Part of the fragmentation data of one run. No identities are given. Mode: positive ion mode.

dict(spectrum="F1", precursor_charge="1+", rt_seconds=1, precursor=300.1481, mz=[81.0180, 129.0244, 176.0999, 224.1615, 227.1163, 240.0459, 240.7824, 281.2147, 282.3185, 283.3448], intensity=[4, 7, 3, 9, 7, 18, 8, 9, 77, 100])

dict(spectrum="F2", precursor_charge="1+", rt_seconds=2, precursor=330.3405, mz=[100.0178, 114.0073, 145.1051, 163.8057, 186.0586, 201.1295, 207.1607, 212.7680, 256.9879, 289.2603, 304.1937, 324.0297, 330.3383], intensity=[1, 1, 2, 1, 2, 2, 1, 1, 1, 1, 1, 1, 100])

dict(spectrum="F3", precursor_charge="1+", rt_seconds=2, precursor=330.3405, mz=[77.0026, 169.1441, 175.0379, 181.1848, 186.9791, 248.0938, 252.0907, 253.0549, 254.0392, 272.9706, 294.9849, 302.7672, 313.3096, 321.3807], intensity=[30, 19, 29, 23, 15, 13, 16, 38, 72, 32, 28, 20, 100, 13])

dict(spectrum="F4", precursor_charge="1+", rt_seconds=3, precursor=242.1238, mz=[162.9464, 166.1383, 182.1324, 196.2125, 205.0743, 207.2311, 223.2141, 224.2405, 225.2099], intensity=[25, 38, 7, 10, 41, 85, 51, 100, 62])

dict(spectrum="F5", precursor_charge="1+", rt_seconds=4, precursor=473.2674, mz=[267.1388, 269.1897, 319.3901, 357.2299, 369.2004, 385.2724, 389.7656, 391.0851, 392.1916, 404.9465, 415.2065, 429.1595, 444.8547, 464.8420], intensity=[28, 27, 57, 39, 45, 87, 65, 100, 32, 85, 33, 36, 29, 33])

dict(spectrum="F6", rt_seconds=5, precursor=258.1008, mz=[98.0962, 102.9855, 166.8364, 173.9464, 191.1645, 226.0232, 236.7582, 258.0975], intensity=[1, 2, 2, 1, 1, 1, 1, 100])

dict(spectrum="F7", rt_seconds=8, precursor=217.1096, mz=[109.1299, 111.0503, 129.1533, 155.2036, 175.1329, 199.1644], intensity=[10, 3, 38, 58, 15, 100])

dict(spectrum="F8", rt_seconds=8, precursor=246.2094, mz=[171.1893, 172.1357, 188.1131, 201.2306, 228.2078], intensity=[2, 14, 81, 19, 100])

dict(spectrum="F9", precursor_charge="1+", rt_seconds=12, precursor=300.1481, mz=[91.1105, 108.9857, 126.1491, 139.1125, 144.8698, 196.0424, 212.0183, 226.2761, 239.2503, 241.2019, 269.2699, 270.2186, 282.2565, 283.1776], intensity=[10, 9, 8, 6, 3, 10, 12, 9, 27, 9, 13, 32, 64, 100])

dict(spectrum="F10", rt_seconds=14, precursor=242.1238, mz=[156.1986, 182.0311, 184.1366, 196.1493, 207.2041, 224.2291, 225.2253], intensity=[19, 11, 13, 15, 24, 100, 74])

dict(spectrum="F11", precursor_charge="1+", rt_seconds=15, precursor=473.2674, mz=[241.1410, 255.1829, 298.2708, 327.9248, 332.9550, 341.2820, 370.3804, 385.3557, 399.2830, 404.7962, 412.9484, 413.9991, 415.0665, 457.0688], intensity=[26, 30, 42, 45, 34, 27, 29, 26, 28, 33, 30, 28, 100, 27])

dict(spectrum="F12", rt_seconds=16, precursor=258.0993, mz=[123.9771, 128.0826, 136.1659, 138.1431, 171.9234, 172.1395, 220.1937, 258.0970], intensity=[1, 2, 2, 2, 2, 2, 2, 100])

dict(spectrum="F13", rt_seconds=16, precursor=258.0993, mz=[106.1376, 112.9949, 240.2372, 241.1782], intensity=[43, 4, 100, 11])

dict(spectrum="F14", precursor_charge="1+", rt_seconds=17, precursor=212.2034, mz=[112.0563, 136.1404, 142.0618, 176.0969, 180.1001], intensity=[50, 100, 43, 11, 11])

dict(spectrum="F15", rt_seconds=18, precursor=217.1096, mz=[111.0824, 119.1033, 125.1223, 129.0992, 155.0858, 172.2099, 173.0556, 176.1919, 189.1658, 199.1256], intensity=[6, 2, 8, 3, 100, 5, 81, 2, 2, 76])

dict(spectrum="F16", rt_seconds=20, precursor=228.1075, mz=[90.1070, 138.0725, 193.9438, 214.1208, 228.1063], intensity=[4, 3, 3, 3, 100])

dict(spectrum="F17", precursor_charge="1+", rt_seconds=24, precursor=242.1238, mz=[82.1050, 106.0836, 142.0722, 155.8393, 182.0619, 183.1725, 184.1525, 206.2603, 207.2360, 224.2847, 225.1327, 226.1491], intensity=[5, 7, 24, 2, 12, 5, 5, 35, 19, 100, 57, 14])

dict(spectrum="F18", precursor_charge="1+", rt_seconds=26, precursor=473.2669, mz=[193.0977, 237.1796, 261.2712, 321.0043, 341.2602, 355.1244, 357.2771, 390.9108, 393.0288, 398.2683, 399.3530, 413.0665, 415.4077, 455.1228], intensity=[13, 40, 19, 18, 38, 11, 13, 23, 26, 18, 19, 47, 100, 22])

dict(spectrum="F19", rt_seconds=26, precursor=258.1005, mz=[104.0145, 171.1381, 258.0976], intensity=[1, 2, 100])

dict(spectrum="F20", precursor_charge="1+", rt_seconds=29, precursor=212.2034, mz=[86.0596, 130.1265, 136.1703, 138.1603, 142.1739, 148.0164, 152.0053, 180.1440, 194.1477], intensity=[100, 47, 22, 15, 41, 20, 34, 10, 67])

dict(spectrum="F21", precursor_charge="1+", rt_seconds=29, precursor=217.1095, mz=[98.0051, 110.9965, 129.0623, 143.1311, 155.1399, 173.1873, 175.1955, 199.1935], intensity=[7, 4, 3, 6, 100, 74, 13, 77])

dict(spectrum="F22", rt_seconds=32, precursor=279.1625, mz=[81.1128, 93.1015, 123.1443, 137.1598, 149.1375, 162.8306, 165.1105, 177.0872, 180.9894, 191.1016, 204.9785, 209.1227, 219.0806, 261.1541], intensity=[10, 4, 9, 5, 34, 2, 38, 15, 4, 2, 100, 4, 29, 62])

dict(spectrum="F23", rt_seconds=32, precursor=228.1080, mz=[154.9451, 159.1135, 160.8135, 225.0598, 228.1063], intensity=[3, 3, 3, 3, 100])

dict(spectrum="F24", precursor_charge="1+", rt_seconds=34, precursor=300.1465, mz=[125.1468, 137.1489, 170.1448, 172.1123, 185.1938, 194.1989, 212.7729, 231.2796, 268.3152, 282.2405, 283.3019, 284.0916], intensity=[12, 7, 11, 7, 4, 3, 5, 10, 17, 35, 100, 3])

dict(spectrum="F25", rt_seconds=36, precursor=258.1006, mz=[115.1501, 123.1119, 125.8798, 128.0630, 155.1066, 200.9512, 244.2287, 255.8172, 258.0973], intensity=[1, 2, 2, 1, 1, 2, 2, 2, 100])

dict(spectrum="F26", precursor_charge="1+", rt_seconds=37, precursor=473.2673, mz=[246.1221, 251.2928, 311.2466, 315.3289, 331.0605, 341.1228, 385.1904, 391.2073, 398.0898, 399.1646, 413.3059, 454.3494, 455.5258, 456.3812], intensity=[20, 30, 20, 13, 19, 43, 24, 100, 12, 37, 12, 14, 44, 19])

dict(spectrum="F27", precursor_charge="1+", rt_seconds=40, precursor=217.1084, mz=[110.9907, 155.0648, 173.1759, 199.1820], intensity=[12, 95, 56, 100])

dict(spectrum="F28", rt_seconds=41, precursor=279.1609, mz=[95.9542, 100.0186, 132.8922, 136.9843, 167.9263, 201.7848, 220.9730, 226.0350, 250.2943, 279.1589], intensity=[32, 32, 29, 32, 29, 30, 100, 33, 35, 32])

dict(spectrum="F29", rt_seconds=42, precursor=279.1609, mz=[67.0357, 81.0162, 111.0296, 149.0399, 167.0901, 197.1502, 197.9110, 205.0405, 219.1542, 220.0037, 220.9640, 261.2071], intensity=[2, 9, 3, 13, 7, 7, 2, 100, 11, 8, 8, 34])

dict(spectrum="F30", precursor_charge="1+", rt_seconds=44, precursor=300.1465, mz=[129.0657, 199.0909, 202.2360, 212.0913, 215.0466, 232.0179, 239.9481, 258.0652, 258.8497, 263.8367, 268.2793, 282.2373, 283.2097], intensity=[26, 17, 17, 33, 5, 6, 16, 9, 15, 24, 59, 68, 100])

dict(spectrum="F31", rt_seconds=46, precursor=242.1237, mz=[88.0428, 137.0623, 153.0112, 197.1555, 207.2404, 214.1772, 224.2043, 225.0601], intensity=[4, 5, 12, 10, 17, 17, 100, 21])

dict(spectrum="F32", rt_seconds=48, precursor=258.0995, mz=[106.0808, 150.9871, 198.8451, 214.2258, 217.1903, 253.0858, 258.0971], intensity=[2, 2, 2, 2, 2, 2, 100])

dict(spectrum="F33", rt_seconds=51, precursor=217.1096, mz=[111.1243, 120.9558, 125.1671, 143.1461, 154.9547, 157.0376, 158.0886, 171.8748, 173.1309, 199.1617], intensity=[1, 3, 2, 3, 100, 4, 2, 6, 49, 18])

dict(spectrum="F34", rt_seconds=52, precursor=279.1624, mz=[137.1837, 149.1464, 189.0061, 190.1302, 197.0668, 205.1586, 209.7893, 219.7617, 221.0703, 223.2576, 238.2719, 243.2927, 250.9888, 261.2487], intensity=[16, 23, 15, 5, 7, 100, 4, 6, 13, 11, 12, 19, 11, 10])

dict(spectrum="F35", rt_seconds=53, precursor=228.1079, mz=[91.9675, 94.9958, 114.0411, 151.0123, 167.0152, 182.1559, 221.0316, 228.1062], intensity=[2, 3, 3, 2, 3, 3, 3, 100])

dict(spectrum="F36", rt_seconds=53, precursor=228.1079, mz=[119.0484, 158.0749, 169.1085, 192.0549, 193.1998, 210.2207, 211.1317], intensity=[10, 5, 8, 37, 100, 49, 48])

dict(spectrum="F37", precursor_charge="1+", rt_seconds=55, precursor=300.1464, mz=[99.0852, 102.9751, 143.1160, 151.0532, 184.0276, 197.0696, 207.2480, 238.9573, 267.2030, 272.3073, 282.2136, 283.1126], intensity=[27, 13, 24, 12, 9, 17, 5, 22, 39, 58, 65, 100])

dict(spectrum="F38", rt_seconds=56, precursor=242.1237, mz=[112.1307, 142.0874, 142.9897, 155.0103, 158.2067, 160.0053, 196.0314, 205.1240, 209.1671, 224.2197], intensity=[18, 10, 8, 12, 11, 3, 5, 6, 26, 100])

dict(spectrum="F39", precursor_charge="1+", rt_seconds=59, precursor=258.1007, mz=[140.8556, 220.7679, 245.1525, 258.0975], intensity=[2, 2, 2, 100])

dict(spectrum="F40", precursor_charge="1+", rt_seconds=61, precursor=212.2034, mz=[127.1148, 130.0288, 136.1299, 138.1703, 140.0969, 141.1204, 150.0700, 153.1405, 170.1822, 194.1282], intensity=[44, 16, 86, 37, 31, 47, 83, 54, 31, 100])

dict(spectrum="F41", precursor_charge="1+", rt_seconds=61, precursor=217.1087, mz=[111.0766, 129.0782, 143.0945, 155.0903, 158.1958, 173.0822, 199.0191], intensity=[11, 6, 13, 73, 5, 93, 100])

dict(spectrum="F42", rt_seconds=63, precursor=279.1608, mz=[137.8260, 144.1628, 155.8974, 160.1836, 220.9734, 225.0614, 279.1628], intensity=[49, 53, 55, 48, 100, 57, 65])

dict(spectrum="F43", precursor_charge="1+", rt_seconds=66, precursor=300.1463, mz=[100.1331, 130.0166, 137.1718, 154.0911, 184.1691, 212.0891, 225.1411, 229.0915, 239.2803, 253.7870, 283.2313], intensity=[3, 8, 10, 12, 27, 27, 10, 15, 40, 18, 100])

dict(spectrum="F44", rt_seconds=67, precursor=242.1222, mz=[158.1732, 161.1366, 207.2390, 225.2354], intensity=[37, 8, 57, 100])

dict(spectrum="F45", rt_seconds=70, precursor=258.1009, mz=[107.8992, 126.1072, 170.1684, 176.0527, 202.1988, 227.8271, 258.0971], intensity=[2, 2, 2, 2, 2, 2, 100])

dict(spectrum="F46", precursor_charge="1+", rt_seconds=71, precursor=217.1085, mz=[129.0397, 143.1563, 155.1583, 173.1130, 199.1943, 200.2043], intensity=[5, 16, 38, 63, 100, 6])

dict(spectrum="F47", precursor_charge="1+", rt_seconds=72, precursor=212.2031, mz=[120.0550, 140.1313, 153.1969, 166.1155, 178.1854, 180.1577, 194.2208, 195.2200], intensity=[4, 19, 25, 7, 17, 12, 100, 18])

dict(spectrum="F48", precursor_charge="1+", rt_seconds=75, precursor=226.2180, mz=[94.0710, 100.0170, 100.1119, 136.1132, 150.1281, 164.8200, 167.1552, 194.1548, 209.8718, 219.1937, 226.2178], intensity=[2, 2, 4, 4, 6, 2, 8, 2, 2, 2, 100])

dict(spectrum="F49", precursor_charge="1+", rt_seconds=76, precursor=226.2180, mz=[137.1681, 166.0681, 168.1560, 192.2352, 209.2632], intensity=[4, 2, 14, 20, 100])

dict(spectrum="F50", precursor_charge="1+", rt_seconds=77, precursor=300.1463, mz=[99.0307, 179.1830, 185.0798, 199.2541, 226.1188, 239.2664, 240.1983, 258.2639, 265.2717, 272.2999, 283.1948], intensity=[4, 2, 7, 12, 5, 8, 6, 1, 2, 4, 100])

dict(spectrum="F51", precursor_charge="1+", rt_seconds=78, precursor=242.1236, mz=[87.0878, 142.0048, 182.2133, 207.2206, 214.1972, 224.2497, 225.2830], intensity=[22, 22, 34, 16, 22, 52, 100])

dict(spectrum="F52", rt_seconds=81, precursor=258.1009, mz=[105.0473, 114.9366, 128.0874, 143.1618, 161.8598, 212.0132, 240.8138, 258.0975], intensity=[2, 2, 2, 2, 2, 2, 2, 100])

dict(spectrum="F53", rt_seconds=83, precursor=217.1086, mz=[89.0100, 111.0572, 129.1638, 130.1082, 155.1872, 158.0389, 173.1031, 199.1996, 200.1705], intensity=[3, 1, 8, 8, 39, 20, 100, 72, 4])

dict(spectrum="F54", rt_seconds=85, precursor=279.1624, mz=[90.0061, 90.9442, 98.1148, 109.8514, 173.1507, 220.9705], intensity=[40, 37, 39, 36, 34, 100])

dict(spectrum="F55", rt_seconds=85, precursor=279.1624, mz=[95.0671, 97.0400, 141.0966, 147.0761, 149.0749, 165.1306, 167.1704, 183.1839, 205.0984, 219.1494, 221.0751, 233.2238, 250.9446, 261.2746], intensity=[6, 6, 20, 14, 15, 12, 25, 21, 100, 26, 15, 8, 28, 78])

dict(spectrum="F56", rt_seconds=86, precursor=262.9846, mz=[104.9961, 135.1207, 163.1318, 179.0114, 203.2039, 204.8649, 245.2691], intensity=[29, 7, 8, 4, 22, 4, 100])

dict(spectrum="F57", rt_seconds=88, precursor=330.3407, mz=[128.9540, 197.8964, 210.9973, 213.0739, 262.1480, 286.7431, 330.3383], intensity=[1, 1, 1, 1, 1, 1, 100])

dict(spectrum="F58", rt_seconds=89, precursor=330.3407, mz=[111.1305, 150.0530, 199.1750, 245.0216, 249.0904, 252.0298, 252.9963, 254.1796, 255.1315, 256.1529, 272.2006, 284.3264, 312.3408, 313.2194], intensity=[59, 27, 53, 73, 49, 41, 95, 39, 40, 54, 100, 25, 72, 88])

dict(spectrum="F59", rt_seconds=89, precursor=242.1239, mz=[95.1165, 101.0464, 122.9914, 142.1200, 164.9414, 224.2435, 225.2867], intensity=[12, 4, 3, 2, 5, 40, 100])

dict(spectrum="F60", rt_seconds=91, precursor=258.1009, mz=[99.9036, 113.0064, 222.0129, 258.0974], intensity=[2, 2, 2, 100])

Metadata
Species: Homo sapiens
Acquired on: LTQ Orbitrap Velos
Study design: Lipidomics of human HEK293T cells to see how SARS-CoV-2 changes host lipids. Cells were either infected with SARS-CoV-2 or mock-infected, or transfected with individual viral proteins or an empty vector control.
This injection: treatment: viral protein orf7b plasmid; strain: HEK293T; time: 48 h; material: cells
Study: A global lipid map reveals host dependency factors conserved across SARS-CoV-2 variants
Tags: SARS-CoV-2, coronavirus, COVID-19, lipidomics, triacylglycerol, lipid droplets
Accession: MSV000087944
